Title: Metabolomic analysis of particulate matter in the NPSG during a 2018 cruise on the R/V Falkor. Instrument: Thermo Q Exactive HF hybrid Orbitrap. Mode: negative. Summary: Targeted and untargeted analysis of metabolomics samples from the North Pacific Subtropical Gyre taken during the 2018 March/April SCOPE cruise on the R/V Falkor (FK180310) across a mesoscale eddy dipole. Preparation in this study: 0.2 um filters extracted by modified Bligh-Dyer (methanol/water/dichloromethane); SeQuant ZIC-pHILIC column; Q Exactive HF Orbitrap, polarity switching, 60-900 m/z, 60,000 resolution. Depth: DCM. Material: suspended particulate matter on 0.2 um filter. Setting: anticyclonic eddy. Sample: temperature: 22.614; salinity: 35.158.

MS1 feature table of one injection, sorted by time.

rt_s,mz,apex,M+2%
1158,85.028,1.2e5,-
1158,203.057,7.0e4,-
1159,73.028,1.7e5,-
1159,113.034,1.3e5,-
1159,215.093,9.4e4,-
1159,183.067,9.1e4,-
1160,61.005,2.4e5,-
1160,259.119,7.2e4,-
1161,60.967,6.1e5,-
1161,96.911,1.3e5,-
1161,114.985,1.2e5,-
1162,174.974,1.9e5,-
1162,61.018,1.7e5,-
1162,129.091,1.3e5,-
1162,94.913,1.2e5,-
1162,98.966,1.1e5,-
1163,198.956,1.9e5,-
1163,61.009,1.7e5,-
1163,227.342,1.6e5,-
1163,191.057,1.4e5,-
1163,156.939,9.0e4,-
1164,256.947,8.7e4,-
1165,102.988,3.2e5,-
1165,116.927,1.1e5,-
1165,134.960,8.0e4,-
1166,120.056,6.3e5,-
1166,184.938,1.6e5,-
1166,178.062,1.5e5,-
1166,133.059,1.4e5,-
1166,203.093,1.2e5,-
1166,108.039,9.2e4,-
1168,89.023,1.5e5,-
1168,173.977,1.2e5,-
1169,60.870,6.3e5,-
1170,60.957,2.0e5,-
1170,135.982,7.4e4,-
1171,96.911,1.3e5,-
1171,60.978,1.3e5,-
1172,135.055,1.8e5,-
1172,94.913,1.7e5,-
1172,184.062,1.5e5,-
1172,149.962,1.2e5,-
1172,193.073,1.2e5,-
1172,76.987,1.0e5,-
1172,213.149,8.9e4,-
1172,105.959,8.7e4,-
1173,174.067,1.5e5,-
1173,157.015,1.2e5,-
1173,100.003,1.1e5,-
1175,215.093,1.4e5,-
1175,143.070,1.3e5,-
1175,84.008,1.2e5,-
1175,158.007,8.8e4,-
1176,171.067,4.7e5,-
1176,154.061,1.1e5,-
1176,141.030,9.7e4,-
1176,189.041,7.0e4,-
1176,128.034,6.8e4,-
1177,94.963,1.1e5,-
1178,227.345,1.9e5,-
1178,121.028,1.1e5,-
1179,199.062,1.4e5,-
1179,164.082,1.0e5,-
1179,213.073,8.8e4,-
1179,259.119,7.9e4,-
1180,147.030,8.7e4,-
1181,201.078,1.7e5,-
1181,159.067,4.3e5,-
1181,175.062,3.8e5,-
1181,162.067,3.7e5,-
1181,94.029,1.7e5,-
1181,151.050,1.4e5,-
1181,119.060,1.1e5,-
1181,225.089,1.1e5,-
1181,191.093,1.1e5,-
1181,84.027,1.0e5,-
1181,116.933,9.1e4,-
1181,156.000,8.3e4,-
1182,124.051,3.6e5,-
1182,158.046,1.4e5,-
1182,94.004,1.3e5,-
1182,188.057,1.0e5,-
1182,149.035,9.9e4,-
1183,61.027,2.6e5,-
1183,101.023,1.3e5,-
1183,256.911,7.6e4,-
1184,133.984,3.9e5,-
1184,73.028,1.5e5,-
1184,304.921,1.2e5,-
1184,248.922,1.2e5,-
1184,176.046,8.7e4,-
1185,150.030,2.0e5,-
1185,127.050,1.6e5,-
1185,160.062,1.4e5,-
1185,135.030,1.4e5,-
1185,104.024,1.3e5,-
1185,179.057,1.2e5,-
1186,98.024,3.6e5,-
1186,69.008,2.5e5,-
1186,123.019,2.0e5,-
1186,160.978,9.4e4,-
1186,257.922,7.0e4,-
1186,200.094,6.9e4,-
1187,156.056,9.7e4,-
1188,60.974,2.2e5,-
1188,89.023,1.2e5,-
1188,98.966,1.2e5,-
1188,277.130,1.0e5,-
1188,203.057,7.4e4,-
1189,61.017,6.3e5,-
1190,61.009,1.7e5,-
1190,85.028,1.0e5,-
1190,166.054,9.0e4,-
1191,60.979,1.4e5,-
1192,339.905,1.7e5,-
1192,185.082,1.6e5,-
1192,228.089,1.4e5,-
1192,94.992,1.3e5,-
1192,127.039,1.2e5,-
1192,95.979,7.4e4,-
1192,249.970,1.4e5,-
1193,61.001,7.0e5,-
1194,121.028,1.6e5,-
1194,108.039,1.3e5,-
1194,248.922,1.1e5,-
1195,99.019,3.2e5,-
1195,67.029,2.0e5,-
1195,138.030,1.5e5,-
1195,84.019,1.2e5,-
1195,215.093,1.1e5,-
1195,149.962,1.0e5,-
1195,135.030,1.0e5,-
1195,184.062,6.9e4,-
1196,61.027,2.7e5,-
1196,256.947,9.5e4,-
1197,172.976,4.5e5,-
1198,80.964,2.7e5,-
1198,214.933,1.7e5,-
1198,116.927,1.0e5,-
1198,110.024,8.9e4,-
1200,108.056,1.4e5,-
1200,98.966,1.1e5,-
1201,173.977,1.2e5,-
1202,188.954,1.5e5,-
1202,94.992,1.0e5,-
1203,60.869,5.5e5,-
1203,95.024,4.3e5,-
1203,114.985,2.6e5,-
1203,60.973,1.9e5,-
1203,166.061,1.9e5,-
1203,213.073,1.2e5,-
1203,142.962,4.4e5,-
1203,280.906,1.9e5,-
1203,135.030,1.4e5,-
1204,61.036,2.6e5,-
1204,239.949,1.2e5,-
1204,259.119,9.3e4,-
1206,238.949,3.3e5,-
1206,73.028,1.6e5,-
1206,370.892,1.4e5,-
1206,117.019,1.3e5,-
1206,185.082,1.2e5,-
1207,60.979,1.7e5,-
1207,158.975,1.5e5,-
1207,240.946,1.4e5,-
1207,118.941,9.1e4,-
1208,304.921,2.4e5,-
1208,277.130,9.7e4,-
1209,160.062,9.5e4,-
1210,216.089,1.4e5,-
1210,133.059,1.3e5,-
1210,97.065,9.5e4,-
1211,292.906,3.4e5,-
1211,196.935,2.6e5,-
1211,60.975,2.1e5,-
1212,247.912,1.7e5,-
1212,89.013,1.6e5,-
1212,96.056,1.3e5,-
1212,181.958,7.0e5,-
1212,239.923,2.9e5,-
1212,325.892,2.8e5,-
1212,379.875,1.9e5,-
1212,82.974,1.7e5,-
1212,230.924,1.6e5,-
1213,484.837,3.3e5,-
1214,157.051,5.7e5,-
1214,124.051,5.6e5,-
1214,175.062,5.2e5,-
1214,177.077,3.8e5,-
1214,187.062,3.4e5,-
1214,173.046,3.3e5,-
1214,146.035,3.3e5,-
1214,300.895,2.0e5,-
1214,165.077,1.5e5,-
1214,293.406,1.4e5,-
1214,370.893,1.2e5,-
1215,345.888,2.8e5,-
1215,333.881,1.8e5,-
1216,61.017,5.5e5,-
1217,259.920,3.2e5,-
